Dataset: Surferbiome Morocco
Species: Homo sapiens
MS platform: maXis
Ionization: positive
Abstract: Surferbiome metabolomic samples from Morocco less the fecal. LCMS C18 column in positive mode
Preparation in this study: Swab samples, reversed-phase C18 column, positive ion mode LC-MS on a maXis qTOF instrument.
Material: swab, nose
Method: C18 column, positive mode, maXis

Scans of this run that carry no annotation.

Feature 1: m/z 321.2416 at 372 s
major (over 50%): 321.240
moderate (10 to 50%): 319.221	281.250	263.238	157.124	149.062	125.134	111.116	90.069	83.090

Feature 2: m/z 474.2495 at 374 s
major (over 50%): 132.103
moderate (10 to 50%): 472.341	471.325	243.156	242.107	219.115	163.077	133.107	133.088
minor (up to 10%): 152.972

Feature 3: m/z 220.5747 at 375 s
major (over 50%): 209.067	163.081	105.035
moderate (10 to 50%): 218.075	217.072	215.020	199.923	179.005	93.076	91.054

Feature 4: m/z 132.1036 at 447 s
major (over 50%): 132.105	86.098
moderate (10 to 50%): 115.965	112.022
minor (up to 10%): 93.958

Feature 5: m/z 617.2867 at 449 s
major (over 50%): 617.287
moderate (10 to 50%): 337.107
minor (up to 10%): 615.502	615.435	339.162	337.169	267.171	261.119	222.165	89.083

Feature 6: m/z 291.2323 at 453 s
major (over 50%): 291.228	289.283	198.053	168.116	93.072
moderate (10 to 50%): 201.907	181.124	180.103	157.103	133.103

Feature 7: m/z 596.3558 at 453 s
major (over 50%): 579.328	262.997	180.992
moderate (10 to 50%): 580.329	505.253	393.133	237.056	235.001	233.176	175.136

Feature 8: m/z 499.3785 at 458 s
major (over 50%): 499.377	482.377	462.396	439.366	303.231	201.168	149.098	147.122	113.133	109.102

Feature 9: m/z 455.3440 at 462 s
major (over 50%): 453.373	453.333	438.337	437.350	217.192	185.143	105.071
moderate (10 to 50%): 436.357	270.266	219.180

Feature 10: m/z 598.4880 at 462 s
major (over 50%): 598.491
moderate (10 to 50%): 582.465	581.461	499.237	262.999	179.066	159.153	133.087	89.063	89.060

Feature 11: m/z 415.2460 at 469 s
major (over 50%): 415.243
moderate (10 to 50%): 413.376	400.323	399.351	399.311	276.227	231.185	191.187	161.084	119.087

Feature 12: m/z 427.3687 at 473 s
major (over 50%): 410.413	410.349	213.172	207.261	153.105	149.135	121.101	117.092	111.120	110.098

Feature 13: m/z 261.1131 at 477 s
major (over 50%): 261.112
moderate (10 to 50%): 191.143	167.024	165.170	136.049	134.916	131.090	124.118	123.130	105.036

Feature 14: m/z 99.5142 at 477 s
major (over 50%): 97.012
moderate (10 to 50%): 98.009
minor (up to 10%): 79.001

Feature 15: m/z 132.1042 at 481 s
major (over 50%): 132.105
moderate (10 to 50%): 117.965	115.967	114.055	111.140	111.021	101.017	100.044	100.016	86.100

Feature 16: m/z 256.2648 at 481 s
major (over 50%): 256.265
moderate (10 to 50%): 237.267	223.132	204.036	193.119	182.157	164.083	163.079	150.095	125.099

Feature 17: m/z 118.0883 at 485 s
major (over 50%): 118.088
moderate (10 to 50%): 118.120	117.103	117.068	116.967

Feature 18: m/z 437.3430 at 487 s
major (over 50%): 437.344
minor (up to 10%): 421.361	378.183	253.247	232.144	153.167	109.104	108.087	99.082	87.050

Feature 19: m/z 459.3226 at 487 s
major (over 50%): 459.323
moderate (10 to 50%): 457.364	443.356	439.385	303.230	262.197	213.145	163.147	135.112	107.085

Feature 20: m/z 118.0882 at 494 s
major (over 50%): 118.087
moderate (10 to 50%): 118.124	118.057	117.113

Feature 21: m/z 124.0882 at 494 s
major (over 50%): 124.088
moderate (10 to 50%): 124.041	123.090
minor (up to 10%): 123.782

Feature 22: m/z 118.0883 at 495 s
major (over 50%): 118.089
moderate (10 to 50%): 77.473
minor (up to 10%): 95.689

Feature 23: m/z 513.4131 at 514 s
major (over 50%): 513.414
minor (up to 10%): 511.864	511.396	403.236	379.340	327.222	267.178	193.121	174.072	148.124

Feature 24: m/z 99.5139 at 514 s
major (over 50%): 99.513	97.010	78.998

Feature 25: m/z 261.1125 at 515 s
major (over 50%): 261.113
moderate (10 to 50%): 247.819	242.169	217.160	116.971
minor (up to 10%): 259.053	227.129	205.197	167.107	95.054

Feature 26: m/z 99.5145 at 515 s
major (over 50%): 97.006

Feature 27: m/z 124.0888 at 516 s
major (over 50%): 124.089
moderate (10 to 50%): 83.061	74.950
minor (up to 10%): 111.921

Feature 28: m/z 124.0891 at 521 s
major (over 50%): 124.090
minor (up to 10%): 107.061	93.926

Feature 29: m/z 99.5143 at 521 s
major (over 50%): 88.008
moderate (10 to 50%): 97.012	83.063

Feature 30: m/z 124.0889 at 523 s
major (over 50%): 124.088
minor (up to 10%): 83.061

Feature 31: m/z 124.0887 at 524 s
major (over 50%): 124.089
moderate (10 to 50%): 93.941
minor (up to 10%): 107.058	91.052	86.071

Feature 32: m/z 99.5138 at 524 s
major (over 50%): 99.511	80.339
moderate (10 to 50%): 97.010	88.002

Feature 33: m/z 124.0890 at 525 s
major (over 50%): 124.089
minor (up to 10%): 107.085

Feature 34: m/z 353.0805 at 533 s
major (over 50%): 351.210
moderate (10 to 50%): 351.354	332.869	316.979	311.335	215.106	174.988	150.848	129.015	95.087

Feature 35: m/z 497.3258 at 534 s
major (over 50%): 497.325
moderate (10 to 50%): 495.412	463.414	337.108	332.123	179.178	163.085	152.091
minor (up to 10%): 453.311	283.051

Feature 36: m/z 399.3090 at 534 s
major (over 50%): 399.308
moderate (10 to 50%): 337.115
minor (up to 10%): 397.259	361.154	338.379	327.193	276.935	253.262	177.133	141.872

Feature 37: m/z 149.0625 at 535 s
major (over 50%): 149.062
moderate (10 to 50%): 131.055	116.969	105.033	92.905
minor (up to 10%): 143.892	133.961

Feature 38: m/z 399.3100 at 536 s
major (over 50%): 399.309
moderate (10 to 50%): 233.078
minor (up to 10%): 397.284	365.230	360.342	357.217	327.203	315.149	248.264	101.071

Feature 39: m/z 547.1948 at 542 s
major (over 50%): 337.106
moderate (10 to 50%): 545.418	338.111	261.147	233.177	233.139	215.143	175.133	118.096	117.092

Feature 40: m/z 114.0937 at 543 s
major (over 50%): 114.093
moderate (10 to 50%): 113.996	113.112
minor (up to 10%): 114.053

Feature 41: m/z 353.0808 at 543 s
major (over 50%): 351.215
moderate (10 to 50%): 351.270	351.173	342.273	335.238	233.087	231.179	176.137	152.101	103.077

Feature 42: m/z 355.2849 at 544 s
major (over 50%): 355.283
moderate (10 to 50%): 353.166	353.079	282.099	239.144	195.177	189.022	184.170	181.164	130.161

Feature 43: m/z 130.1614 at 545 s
major (over 50%): 130.162
minor (up to 10%): 124.968	116.974	111.021	102.888	97.873	97.084	97.012	86.097

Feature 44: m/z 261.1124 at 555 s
major (over 50%): 261.111
minor (up to 10%): 234.848	221.068	220.123	184.109	183.096	180.877	175.144	166.119	153.095

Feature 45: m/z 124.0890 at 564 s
major (over 50%): 124.090
minor (up to 10%): 107.063	102.970	95.060	90.996

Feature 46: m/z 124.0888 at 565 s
major (over 50%): 124.089
moderate (10 to 50%): 123.096
minor (up to 10%): 124.158	124.043	123.969	123.119

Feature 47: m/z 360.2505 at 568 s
major (over 50%): 163.109
moderate (10 to 50%): 164.113	105.056
minor (up to 10%): 343.215	169.159	157.123	149.091	126.130	106.061	80.990

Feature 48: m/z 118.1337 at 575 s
major (over 50%): 118.132
moderate (10 to 50%): 95.386

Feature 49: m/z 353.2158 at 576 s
major (over 50%): 353.219	351.347
moderate (10 to 50%): 351.266	351.023	333.182	299.268	293.299	230.229	186.213	133.154

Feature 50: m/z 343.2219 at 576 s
major (over 50%): 163.109	105.057
moderate (10 to 50%): 341.337	341.296	341.261	307.217	217.199	217.088	164.113	163.143

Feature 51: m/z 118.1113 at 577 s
major (over 50%): 118.111
minor (up to 10%): 100.131

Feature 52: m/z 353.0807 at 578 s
major (over 50%): 353.081	351.216
moderate (10 to 50%): 351.113	337.225	297.138	284.850	191.108	171.118	135.121	95.089

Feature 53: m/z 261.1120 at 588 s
major (over 50%): 261.113
minor (up to 10%): 259.117	244.141	243.157	237.892	230.823	224.951	214.148	201.120	123.080

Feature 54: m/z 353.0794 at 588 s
major (over 50%): 353.081	351.214
moderate (10 to 50%): 351.256	351.181	351.119	310.326	254.983	173.153	123.941	87.048

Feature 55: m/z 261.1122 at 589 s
major (over 50%): 261.111
moderate (10 to 50%): 197.125	83.947
minor (up to 10%): 259.075	244.097	234.921	227.159	175.081	90.977	82.945

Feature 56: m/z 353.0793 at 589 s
major (over 50%): 351.215
moderate (10 to 50%): 353.077	331.866	301.209	233.752	172.095	152.103	151.095	99.081	99.043

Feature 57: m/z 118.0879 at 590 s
major (over 50%): 118.089
minor (up to 10%): 82.609

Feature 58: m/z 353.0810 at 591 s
major (over 50%): 353.080	89.066
moderate (10 to 50%): 351.217	351.165	320.234	308.233	262.011	216.926	124.090	84.062

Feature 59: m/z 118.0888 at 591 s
major (over 50%): 118.088
minor (up to 10%): 82.949

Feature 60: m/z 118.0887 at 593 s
major (over 50%): 118.088
moderate (10 to 50%): 115.963

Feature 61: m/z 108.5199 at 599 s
major (over 50%): 87.006
moderate (10 to 50%): 98.014	96.013	86.006	77.999
minor (up to 10%): 99.014	98.039	97.007	95.035	93.893

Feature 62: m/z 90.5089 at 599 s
major (over 50%): 88.006	87.006
moderate (10 to 50%): 88.025	79.019	79.000
minor (up to 10%): 89.006	83.996	81.999	79.999	78.000

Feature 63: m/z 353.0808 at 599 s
major (over 50%): 353.079
moderate (10 to 50%): 351.123	313.221	297.861	289.837	286.894	236.942	232.887	231.137	217.037

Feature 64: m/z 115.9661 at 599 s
major (over 50%): 115.964
moderate (10 to 50%): 94.014	92.951	90.946	88.931	74.938
minor (up to 10%): 114.021	113.966	97.952	76.900

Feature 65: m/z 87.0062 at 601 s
major (over 50%): 87.006
moderate (10 to 50%): 84.976	78.000	77.004	74.942
